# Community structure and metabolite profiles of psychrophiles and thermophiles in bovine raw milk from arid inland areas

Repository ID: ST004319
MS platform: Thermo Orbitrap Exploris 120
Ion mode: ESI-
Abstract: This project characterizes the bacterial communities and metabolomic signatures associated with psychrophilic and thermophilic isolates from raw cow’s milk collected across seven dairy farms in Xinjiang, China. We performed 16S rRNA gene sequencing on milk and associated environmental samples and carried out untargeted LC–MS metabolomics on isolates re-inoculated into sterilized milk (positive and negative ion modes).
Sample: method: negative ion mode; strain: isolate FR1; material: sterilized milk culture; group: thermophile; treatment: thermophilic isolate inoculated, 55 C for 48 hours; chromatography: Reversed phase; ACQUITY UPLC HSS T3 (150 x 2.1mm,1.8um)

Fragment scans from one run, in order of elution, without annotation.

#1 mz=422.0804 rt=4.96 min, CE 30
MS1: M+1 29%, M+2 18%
mass_to_charge = [61.989, 65.223, 212.882, 98.124, 56.200, 102.432, 60.295];
h = [999, 582, 567, 526, 515, 510, 487];

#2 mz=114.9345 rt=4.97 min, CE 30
mass_to_charge = [114.935, 79.505, 101.474, 53.652, 99.724];
h = [999, 40, 37, 35, 32];

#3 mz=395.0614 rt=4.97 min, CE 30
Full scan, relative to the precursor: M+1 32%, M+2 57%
mass_to_charge = [116.930, 66.354, 55.989, 50.213, 156.749, 54.376, 128.039];
h = [999, 772, 691, 687, 657, 599, 552];

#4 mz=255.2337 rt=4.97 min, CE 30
mass_to_charge = [255.234, 99.433];
h = [999, 134];

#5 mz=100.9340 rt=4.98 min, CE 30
mass_to_charge = [100.934, 73.030, 59.014, 57.035];
h = [999, 69, 21, 16];

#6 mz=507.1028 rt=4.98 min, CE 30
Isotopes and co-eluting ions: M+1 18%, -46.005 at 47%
mass_to_charge = [461.099, 367.059, 432.769, 87.865, 259.326, 173.207];
h = [999, 950, 556, 548, 546, 479];

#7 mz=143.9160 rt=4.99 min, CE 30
mass_to_charge = [99.926, 143.916, 100.934, 131.145];
h = [999, 310, 195, 66];

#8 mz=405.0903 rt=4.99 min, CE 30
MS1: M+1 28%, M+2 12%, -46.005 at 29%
mass_to_charge = [226.987, 62.949, 269.034, 129.860];
h = [999, 629, 621, 484];

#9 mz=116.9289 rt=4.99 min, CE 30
mass_to_charge = [116.929, 99.926, 73.030];
h = [999, 21, 6];

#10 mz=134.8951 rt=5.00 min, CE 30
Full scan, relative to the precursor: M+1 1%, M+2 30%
mass_to_charge = [134.895, 134.868, 134.048, 135.032, 134.922, 134.940, 134.917, 135.046];
h = [999, 52, 26, 10, 7, 6, 6, 5];

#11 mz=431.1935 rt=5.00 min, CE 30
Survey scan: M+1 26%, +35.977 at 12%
mass_to_charge = [431.193, 116.929, 129.916, 413.184, 136.084, 61.070];
h = [999, 335, 206, 171, 161, 151];

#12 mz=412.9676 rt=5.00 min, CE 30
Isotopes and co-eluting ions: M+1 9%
mass_to_charge = [388.975, 318.065, 51.947, 131.017];
h = [999, 727, 697, 662];

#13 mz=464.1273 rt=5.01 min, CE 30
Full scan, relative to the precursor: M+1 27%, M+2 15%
mass_to_charge = [61.989, 302.319, 221.646, 194.568, 159.901];
h = [999, 601, 577, 575, 559];

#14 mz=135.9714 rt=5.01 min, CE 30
mass_to_charge = [135.972, 88.908, 72.907];
h = [999, 154, 136];

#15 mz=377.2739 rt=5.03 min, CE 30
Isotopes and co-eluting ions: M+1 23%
mass_to_charge = [116.929, 358.846, 78.289, 290.061, 144.504, 92.520, 54.283, 95.645, 94.252, 180.271];
h = [999, 191, 134, 129, 125, 120, 115, 114, 110, 105];

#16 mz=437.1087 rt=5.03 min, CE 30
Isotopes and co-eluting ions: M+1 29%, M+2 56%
mass_to_charge = [91.973, 147.429, 120.804, 236.899, 405.399, 51.871, 319.574];
h = [999, 935, 932, 884, 875, 853, 821];

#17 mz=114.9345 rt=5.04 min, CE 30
mass_to_charge = [114.935, 71.014, 112.773, 64.278];
h = [999, 72, 36, 36];

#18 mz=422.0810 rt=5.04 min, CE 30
mass_to_charge = [378.112, 379.116, 363.089, 364.092, 61.989, 406.143, 283.185, 149.114, 215.889];
h = [999, 446, 126, 92, 84, 55, 54, 46, 45];

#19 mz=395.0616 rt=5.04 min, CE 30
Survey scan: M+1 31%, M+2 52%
mass_to_charge = [83.299, 77.564, 53.323];
h = [999, 972, 937];

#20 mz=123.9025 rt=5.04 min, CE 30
mass_to_charge = [123.903, 94.030];
h = [999, 78];

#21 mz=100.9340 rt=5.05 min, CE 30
mass_to_charge = [100.934, 73.030, 59.014, 57.035];
h = [999, 61, 22, 16];

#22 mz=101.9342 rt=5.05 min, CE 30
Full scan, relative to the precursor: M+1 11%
mass_to_charge = [101.934, 73.030, 59.014, 44.055];
h = [999, 304, 165, 90];

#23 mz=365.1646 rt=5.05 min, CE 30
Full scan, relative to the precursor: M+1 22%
mass_to_charge = [80.966, 51.101, 151.724, 103.754, 84.173, 86.148];
h = [999, 361, 355, 299, 292, 288];

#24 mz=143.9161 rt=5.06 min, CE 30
mass_to_charge = [99.926, 143.916, 100.934, 58.047];
h = [999, 425, 176, 89];

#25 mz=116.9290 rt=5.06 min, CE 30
mass_to_charge = [116.929, 99.926, 73.030];
h = [999, 20, 8];

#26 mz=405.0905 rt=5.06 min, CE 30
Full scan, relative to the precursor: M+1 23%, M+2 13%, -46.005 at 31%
mass_to_charge = [226.987, 269.035, 123.139, 146.930, 294.759];
h = [999, 579, 399, 396, 369];

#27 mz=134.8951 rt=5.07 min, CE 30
mass_to_charge = [134.895, 134.868, 134.048, 134.922, 134.917, 135.046, 135.032];
h = [999, 53, 25, 8, 6, 6, 6];

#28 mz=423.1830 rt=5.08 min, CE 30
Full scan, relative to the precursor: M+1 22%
mass_to_charge = [423.188, 120.190, 394.915, 312.527, 80.519, 230.477];
h = [999, 919, 770, 718, 692, 689];

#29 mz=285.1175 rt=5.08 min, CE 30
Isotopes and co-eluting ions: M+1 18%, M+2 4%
mass_to_charge = [285.118, 181.102, 187.900];
h = [999, 24, 23];

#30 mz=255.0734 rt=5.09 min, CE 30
mass_to_charge = [78.234, 168.605, 72.536, 74.600, 73.388, 56.704, 81.369];
h = [999, 905, 850, 803, 774, 748, 739];
